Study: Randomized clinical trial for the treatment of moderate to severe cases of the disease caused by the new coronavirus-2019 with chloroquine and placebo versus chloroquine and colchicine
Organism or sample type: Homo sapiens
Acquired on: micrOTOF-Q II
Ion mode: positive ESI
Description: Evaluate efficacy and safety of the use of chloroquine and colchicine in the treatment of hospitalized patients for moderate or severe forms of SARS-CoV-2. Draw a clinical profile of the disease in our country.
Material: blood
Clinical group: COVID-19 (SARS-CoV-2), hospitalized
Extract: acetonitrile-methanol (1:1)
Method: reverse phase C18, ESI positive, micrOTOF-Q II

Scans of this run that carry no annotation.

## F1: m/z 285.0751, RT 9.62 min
s (above 40% of base peak): 285.073. w (below 10%): 91.063, 100.013, 100.987, 102.043, 112.012, 114.008, 117.053, 119.072, 152.009, 154.038, 259.081.

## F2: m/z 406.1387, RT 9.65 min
s (above 40% of base peak): 406.141. m (10-40%): 113.029, 114.061, 128.046, 346.109. w (below 10%): 93.036, 96.069, 101.045, 104.042, 115.038, 116.066, 118.058, 122.052, 129.058, 143.908, 144.039, 219.077, 253.083, 259.842, 260.099, 261.101, 287.848, 296.903, 311.089, 311.935, 312.122, 323.842, 323.944, 325.798, 329.953, 340.164, 345.072, 345.881, 370.948, 372.132, 390.230.

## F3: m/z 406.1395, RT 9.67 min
s (above 40% of base peak): 406.139. m (10-40%): 144.039, 346.126, 372.141. w (below 10%): 94.024, 112.033, 114.048, 117.045, 128.032, 130.048, 131.070, 140.075, 188.060, 260.125, 260.186, 264.774, 276.044, 279.153, 279.946, 290.989, 296.173, 302.036, 312.661, 329.926, 345.987, 347.100, 347.193, 371.154, 371.377, 404.106.

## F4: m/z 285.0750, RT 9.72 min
s (above 40% of base peak): 285.076. w (below 10%): 91.042, 100.993, 102.915, 106.957, 112.029, 116.055, 117.052, 118.063, 126.121, 138.004, 208.060, 226.039, 257.093.

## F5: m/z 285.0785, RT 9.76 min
s (above 40% of base peak): 285.077. m (10-40%): 91.045. w (below 10%): 90.939, 105.067, 106.046, 116.051, 122.995, 131.059, 134.990, 165.076, 180.106, 189.083, 206.779, 257.092, 259.067, 268.032, 269.046, 272.938, 274.908, 283.347.

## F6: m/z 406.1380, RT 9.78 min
s (above 40% of base peak): 95.063, 406.134. m (10-40%): 102.072, 128.056, 133.099, 150.002, 188.924, 260.083, 269.857, 276.175, 276.859, 277.052, 302.861, 327.143, 348.113. w (below 10%): 105.025, 114.034, 199.071, 276.018, 281.083, 322.010, 323.996, 346.224, 386.135, 396.965, 404.170, 404.444.

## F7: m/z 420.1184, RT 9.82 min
s (above 40% of base peak): 114.033, 376.153. m (10-40%): 100.034, 113.971, 192.978, 242.810, 265.251, 272.998, 281.150, 297.200, 324.013, 331.076, 332.116, 341.987, 359.114, 359.300, 378.128, 378.982, 384.201, 386.759.

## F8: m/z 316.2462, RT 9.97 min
s (above 40% of base peak): 255.137, 257.172, 297.169, 313.087, 314.165. m (10-40%): 96.082, 272.247, 282.147.

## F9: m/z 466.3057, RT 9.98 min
s (above 40% of base peak): 412.280. m (10-40%): 337.243, 413.285, 430.286. w (below 10%): 99.056, 105.066, 107.094, 119.082, 145.106, 183.111, 185.083, 194.156, 291.101, 291.196, 295.215, 296.241, 297.981, 298.896, 302.166, 307.882, 309.240, 319.235, 319.301, 330.914, 335.860, 338.244, 347.273, 347.954, 373.221, 383.827, 394.262, 414.283, 415.460, 431.276, 432.287, 448.295.

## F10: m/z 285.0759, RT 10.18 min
s (above 40% of base peak): 285.077. m (10-40%): 117.052. w (below 10%): 106.033, 115.046, 116.002, 123.020, 138.000, 138.995, 156.041, 243.182, 258.079.

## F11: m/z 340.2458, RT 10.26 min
s (above 40% of base peak): 281.168, 340.245. m (10-40%): 298.889, 299.014, 302.991, 306.117, 321.221. w (below 10%): 201.231, 280.905, 297.789, 299.362.

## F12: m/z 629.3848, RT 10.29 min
s (above 40% of base peak): 399.325, 417.334. m (10-40%): 285.063, 381.303, 400.327, 403.307, 410.126, 416.309, 435.329, 572.511, 575.359. w (below 10%): 107.091, 109.098, 282.219, 289.034, 325.294, 367.313, 380.111, 400.024, 401.310, 407.228, 415.987, 421.404, 445.909, 455.503, 458.853, 468.838, 471.848, 486.809, 502.873, 527.272, 527.715, 529.905, 561.333, 569.373, 593.383.

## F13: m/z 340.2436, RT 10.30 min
s (above 40% of base peak): 281.166, 340.243. m (10-40%): 112.097, 123.081, 127.891, 160.161, 279.009, 294.067, 295.013, 334.131. w (below 10%): 48.942, 313.384, 325.267.

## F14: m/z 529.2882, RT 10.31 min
s (above 40% of base peak): 529.296. m (10-40%): 112.096, 121.092, 144.099, 193.117, 258.249, 258.968, 287.864, 287.971, 301.281, 326.131, 327.036, 335.211, 338.922, 343.053, 352.185, 354.031, 355.085, 355.900, 373.844, 375.892, 376.834, 380.996, 384.744, 394.891, 413.874, 426.864, 432.105, 450.799, 469.303, 470.946, 473.949, 490.249, 508.852, 511.082, 527.361.

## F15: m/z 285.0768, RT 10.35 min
s (above 40% of base peak): 285.074. w (below 10%): 111.105, 116.047, 117.052, 133.084, 146.076, 169.073, 189.772, 257.083, 257.295, 259.118, 274.762.

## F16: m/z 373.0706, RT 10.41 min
s (above 40% of base peak): 373.073. m (10-40%): 123.021, 297.061. w (below 10%): 106.127, 107.075, 128.051, 141.990, 256.001, 269.040, 272.931, 274.250, 277.883, 279.133, 290.839, 295.827, 296.135, 298.055, 299.072, 304.184, 308.184, 311.862, 319.195, 323.026, 333.917, 353.253, 355.862, 357.333, 360.149, 371.254.

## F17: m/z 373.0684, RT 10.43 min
s (above 40% of base peak): 123.024, 373.066. m (10-40%): 95.078, 103.028, 120.065, 257.026, 258.016, 262.086, 265.060, 298.052, 299.058, 339.165. w (below 10%): 100.031, 124.027, 143.906, 169.924, 296.031, 297.086, 326.283, 328.859, 330.220, 333.098, 333.953, 371.046, 371.146.

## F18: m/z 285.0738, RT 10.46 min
s (above 40% of base peak): 285.075. w (below 10%): 97.926, 98.991, 105.039, 117.070, 118.059, 125.021, 195.103, 257.068, 259.076.

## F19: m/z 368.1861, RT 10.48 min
s (above 40% of base peak): 368.189. m (10-40%): 93.061, 100.013, 101.957, 102.019, 105.063, 132.007, 281.973, 287.203, 288.158, 304.166, 308.152, 312.715, 320.068, 322.200, 323.980, 330.182. w (below 10%): 125.003, 153.891, 262.151, 280.844, 304.955, 306.372, 307.782, 308.851, 309.031, 309.166, 323.176, 324.796, 344.658.

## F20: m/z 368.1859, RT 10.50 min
s (above 40% of base peak): 368.185. m (10-40%): 91.046, 262.175, 288.063, 293.860, 307.028, 307.229, 322.187, 324.009. w (below 10%): 132.007, 137.034, 263.129, 263.737, 273.895, 306.847, 308.151, 309.155, 322.933, 323.173, 333.685.

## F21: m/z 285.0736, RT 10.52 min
s (above 40% of base peak): 285.074. w (below 10%): 91.052, 107.059, 117.052, 117.957, 118.065, 125.010, 125.982, 127.014, 132.047, 133.034, 145.069, 148.970, 167.082, 180.078, 220.083, 257.075.

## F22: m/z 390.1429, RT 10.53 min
s (above 40% of base peak): 390.141. m (10-40%): 91.048, 129.054, 144.040, 257.069, 276.198, 330.120, 332.125, 341.081, 346.013, 348.882. w (below 10%): 112.103, 115.050, 127.957, 253.852, 276.868, 280.868, 283.121, 290.920, 295.247, 319.098, 323.842, 328.298, 329.878, 329.966, 331.123, 337.372, 388.339.

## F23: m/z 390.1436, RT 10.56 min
s (above 40% of base peak): 390.142. m (10-40%): 128.049, 144.040, 330.117. w (below 10%): 85.998, 94.054, 95.077, 101.051, 110.055, 111.022, 113.053, 114.051, 115.056, 116.043, 117.049, 129.047, 145.046, 186.083, 255.104, 267.114, 274.201, 291.832, 297.137, 303.009, 324.126, 330.903, 331.122, 332.132, 341.134, 344.096, 354.914, 356.160, 356.362, 367.666, 373.070, 373.202.

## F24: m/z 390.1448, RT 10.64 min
s (above 40% of base peak): 390.142. m (10-40%): 114.052, 128.051, 144.042, 330.119. w (below 10%): 94.060, 95.064, 102.036, 104.039, 105.024, 106.003, 110.036, 111.019, 113.026, 115.048, 116.047, 117.048, 129.035, 131.098, 145.045, 146.056, 157.071, 160.077, 188.068, 244.098, 245.173, 261.062, 272.201, 284.128, 313.118, 314.837, 331.126, 356.161, 360.122, 373.124, 388.283.

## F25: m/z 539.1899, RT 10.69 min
s (above 40% of base peak): 346.124, 539.195. m (10-40%): 109.091, 123.057, 144.005, 260.102, 275.165, 282.839, 286.939, 290.003, 298.010, 314.147, 320.135, 321.126, 326.079, 332.886, 338.886, 348.111, 367.210, 391.953, 404.919, 408.126, 410.261, 420.977, 422.055, 423.962, 450.000, 455.101, 455.984, 461.715, 479.959, 494.194, 502.255, 506.303, 521.203, 522.185.

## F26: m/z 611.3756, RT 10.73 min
s (above 40% of base peak): 381.311, 554.581, 557.340, 558.336. m (10-40%): 276.962, 327.003, 332.023, 337.077, 345.999, 352.957, 364.305, 365.860, 374.031, 381.980, 382.306, 387.847, 399.298, 400.108, 400.318, 400.991, 401.288, 403.754, 415.289, 433.888, 438.928, 460.828, 490.216, 521.942, 525.108, 530.023, 551.211, 553.199, 555.051, 559.305, 566.096, 586.981.

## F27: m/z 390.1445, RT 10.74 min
s (above 40% of base peak): 390.142. m (10-40%): 114.055, 128.046, 330.119. w (below 10%): 72.953, 94.067, 100.992, 102.037, 102.086, 109.079, 111.020, 112.016, 118.055, 144.059, 145.044, 147.053, 149.030, 160.074, 254.146, 267.113, 270.238, 278.113, 296.120, 299.230, 299.937, 316.132, 324.119, 331.855, 332.072, 334.263, 339.247, 340.655, 362.137, 368.814, 373.121, 375.121.

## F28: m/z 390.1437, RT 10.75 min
s (above 40% of base peak): 390.142. m (10-40%): 94.060, 114.059, 116.048, 128.056, 144.045, 330.125. w (below 10%): 101.049, 112.118, 113.023, 129.055, 134.059, 145.038, 168.057, 168.213, 187.159, 270.150, 284.126, 292.010, 297.135, 311.808, 313.684, 315.792, 327.873, 328.904, 329.303, 330.969, 331.123, 332.125, 335.018, 356.172, 359.005, 373.134, 374.669, 377.160, 388.042.

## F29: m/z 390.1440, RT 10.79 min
s (above 40% of base peak): 128.051, 390.139. m (10-40%): 111.045, 114.083, 144.039, 302.023, 330.133. w (below 10%): 94.071, 113.021, 114.051, 115.066, 116.068, 130.124, 148.923, 173.220, 189.085, 244.109, 291.959, 298.991, 311.096, 316.987, 329.691, 331.134, 343.406, 343.990, 345.124, 350.866, 353.218, 353.312, 358.111, 364.180, 371.258, 373.267, 375.446, 375.875, 381.428.

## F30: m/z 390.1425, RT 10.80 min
s (above 40% of base peak): 390.146. m (10-40%): 128.049. w (below 10%): 94.060, 95.069, 100.018, 111.040, 112.035, 114.048, 116.038, 118.061, 128.832, 144.045, 146.056, 149.072, 150.165, 160.071, 188.074, 218.101, 244.139, 254.891, 267.782, 268.124, 275.758, 291.973, 313.078, 329.176, 330.127, 333.104, 337.781, 348.947, 351.288, 352.843, 354.908, 373.127, 388.175, 388.471.

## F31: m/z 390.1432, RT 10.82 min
s (above 40% of base peak): 390.141. m (10-40%): 144.042, 330.126. w (below 10%): 86.000, 94.059, 101.062, 110.050, 113.030, 114.051, 116.043, 117.038, 118.060, 128.050, 145.040, 149.014, 157.061, 167.019, 186.058, 274.878, 283.926, 284.110, 284.170, 299.157, 309.994, 315.127, 331.136, 332.108, 332.972, 333.337, 341.068, 348.129, 356.162, 358.104, 364.108, 372.228, 373.107.

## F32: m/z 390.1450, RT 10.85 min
s (above 40% of base peak): 390.145. m (10-40%): 114.053, 128.050, 144.045, 330.118. w (below 10%): 89.000, 94.060, 101.041, 104.040, 113.028, 116.059, 117.082, 129.066, 130.037, 131.065, 132.083, 142.024, 144.885, 145.050, 146.088, 186.047, 188.080, 264.120, 284.138, 296.143, 310.894, 314.097, 315.153, 326.897, 330.901, 331.123, 333.083, 343.870, 356.269, 358.141, 373.126.

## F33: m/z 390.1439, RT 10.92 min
s (above 40% of base peak): 390.143. m (10-40%): 114.050, 128.048, 144.044, 330.126. w (below 10%): 93.057, 94.058, 95.068, 96.067, 102.031, 105.039, 111.041, 111.082, 112.012, 113.025, 115.028, 116.051, 117.046, 129.050, 130.046, 131.967, 133.083, 145.055, 145.984, 146.054, 147.081, 149.034, 315.128, 331.130, 341.088, 345.994, 356.973, 358.143, 373.109, 382.373, 388.314.

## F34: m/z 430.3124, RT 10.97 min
s (above 40% of base peak): 129.083, 269.209, 287.208, 295.084, 307.239, 325.225, 352.057, 353.229, 365.234. m (10-40%): 105.067, 111.018, 254.060, 255.817, 270.163, 270.269, 276.958, 288.221, 324.403, 327.195, 355.131, 355.816, 368.137, 371.236, 406.016, 427.946. w (below 10%): 150.138, 351.092.

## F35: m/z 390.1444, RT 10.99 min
s (above 40% of base peak): 390.147. m (10-40%): 114.059, 116.046, 128.048, 144.051, 330.120. w (below 10%): 94.059, 95.065, 104.043, 110.075, 111.022, 113.024, 113.907, 122.047, 129.055, 149.014, 188.055, 266.235, 275.200, 301.986, 303.053, 315.092, 316.949, 328.796, 331.306, 331.770, 334.022, 338.894, 344.838, 346.087, 348.874, 355.000, 356.839, 366.025, 373.113, 374.166.

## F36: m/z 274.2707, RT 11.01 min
s (above 40% of base peak): 274.272. m (10-40%): 102.084. w (below 10%): 256.256, 272.764.

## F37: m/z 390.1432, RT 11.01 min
s (above 40% of base peak): 144.044, 390.144. m (10-40%): 105.028, 112.017, 128.042. w (below 10%): 94.058, 101.011, 106.125, 110.046, 111.035, 116.041, 129.054, 133.076, 148.122, 154.087, 160.072, 173.986, 186.069, 188.075, 244.993, 261.066, 272.847, 278.993, 287.747, 299.068, 311.045, 314.017, 324.099, 330.110, 330.234, 331.126, 352.976, 371.210, 372.259, 373.185, 388.381.

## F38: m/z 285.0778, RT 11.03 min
s (above 40% of base peak): 285.080. m (10-40%): 257.080. w (below 10%): 79.936, 91.046, 104.041, 105.030, 118.067, 125.007, 126.014, 162.991, 192.089, 255.760, 257.196.

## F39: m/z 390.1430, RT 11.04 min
s (above 40% of base peak): 390.140. m (10-40%): 114.064, 128.085, 144.038, 330.119. w (below 10%): 94.007, 101.059, 113.004, 116.048, 127.923, 129.058, 137.056, 143.935, 145.056, 160.101, 231.117, 272.019, 278.039, 290.994, 305.866, 307.061, 307.922, 310.350, 311.857, 319.046, 331.110, 345.992, 350.288, 355.794, 356.138, 357.887, 367.888, 372.244, 388.188.

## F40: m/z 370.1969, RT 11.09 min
s (above 40% of base peak): 310.180, 324.201. m (10-40%): 105.064, 107.049, 107.114, 147.070, 169.993, 260.066, 262.909, 264.982, 281.007, 301.889, 311.166, 312.188, 314.015, 323.984, 327.223, 351.134, 353.156, 355.260, 356.047. w (below 10%): 278.893, 299.767, 309.940, 311.023, 312.703, 320.946, 334.127.
